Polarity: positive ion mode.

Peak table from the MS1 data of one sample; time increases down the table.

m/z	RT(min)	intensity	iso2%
562.635	18.10	9.1e0	-
181.001	18.10	9.1e0	-
509.684	18.11	1.3e1	-
308.853	18.11	1.2e1	-
100.512	18.12	2.0e1	-
127.964	18.12	1.3e1	-
187.954	18.12	1.2e1	-
238.365	18.12	8.1e0	-
375.781	18.12	8.1e0	-
386.811	18.13	9.4e0	-
361.771	18.14	1.0e1	-
500.710	18.14	6.2e0	-
147.967	18.15	2.9e1	-
146.981	18.15	9.2e0	-
152.996	18.16	1.0e1	-
130.013	18.16	9.1e0	-
103.968	18.16	6.9e0	-
134.478	18.16	7.1e0	-
100.514	18.19	1.7e1	-
235.867	18.19	1.2e1	-
187.949	18.19	7.9e0	-
171.996	18.20	2.0e1	-
363.779	18.21	3.8e1	-
453.753	18.21	2.2e1	-
102.021	18.21	1.3e1	-
140.959	18.22	1.8e1	-
107.962	18.22	7.1e0	-
139.969	18.23	6.2e1	-
275.884	18.24	2.3e1	-
263.859	18.25	3.0e1	-
193.918	18.26	5.0e1	-
310.835	18.26	2.3e1	-
303.876	18.26	2.0e1	-
234.940	18.27	3.4e1	-
338.836	18.27	2.8e1	-
415.733	18.27	9.1e0	-
409.780	18.27	7.0e0	-
101.971	18.28	9.8e0	-
159.972	18.29	4.7e1	-
241.880	18.29	2.3e1	-
195.917	18.29	1.1e1	-
117.970	18.29	8.4e0	-
244.867	18.30	1.9e1	-
304.876	18.30	1.7e1	-
143.961	18.31	4.9e1	-
156.974	18.31	1.7e1	-
131.931	18.31	1.1e1	-
131.975	18.32	1.4e1	-
102.021	18.32	1.1e1	-
144.934	18.33	1.1e1	-
238.933	18.35	9.1e0	-
247.864	18.36	1.4e1	-
118.949	18.37	2.5e1	-
276.888	18.38	1.7e1	-
143.964	18.40	4.8e1	-
143.961	18.43	4.5e1	-
115.970	18.43	2.0e1	-
117.943	18.43	2.2e1	-
128.957	18.45	6.2e1	-
114.975	18.47	3.9e1	-
218.864	18.47	7.8e0	-
415.744	18.48	8.1e0	-
111.976	18.49	2.7e1	-
236.936	18.49	1.2e1	-
210.923	18.49	8.7e0	-
410.764	18.49	7.7e0	-
186.961	18.50	3.4e1	-
100.515	18.50	1.0e1	-
186.957	18.52	3.4e1	-
258.880	18.54	5.4e1	-
114.972	18.54	2.3e1	-
100.940	18.54	2.0e1	-
138.980	18.54	6.2e0	-
137.967	18.54	8.1e0	-
182.984	18.55	2.6e1	-
235.867	18.55	1.4e1	-
291.839	18.55	7.2e0	-
158.005	18.56	1.4e1	-
102.021	18.56	9.9e0	-
145.937	18.57	4.4e1	-
125.973	18.58	7.1e0	-
144.952	18.59	1.0e1	-
117.940	18.60	4.3e1	-
107.955	18.60	2.1e1	-
276.882	18.61	1.1e1	-
102.017	18.61	9.1e0	-
137.967	18.61	8.1e0	-
128.954	18.63	4.6e1	-
111.975	18.64	1.8e1	-
115.977	18.64	1.2e1	-
159.968	18.65	2.2e1	-
107.959	18.68	1.6e1	-
363.772	18.68	9.5e0	-
258.876	18.69	3.6e1	-
414.731	18.70	1.0e1	-
193.922	18.71	2.9e1	-
116.952	18.71	1.0e1	-
163.940	18.71	1.0e1	-
100.939	18.72	2.4e1	-
145.931	18.74	3.9e1	-
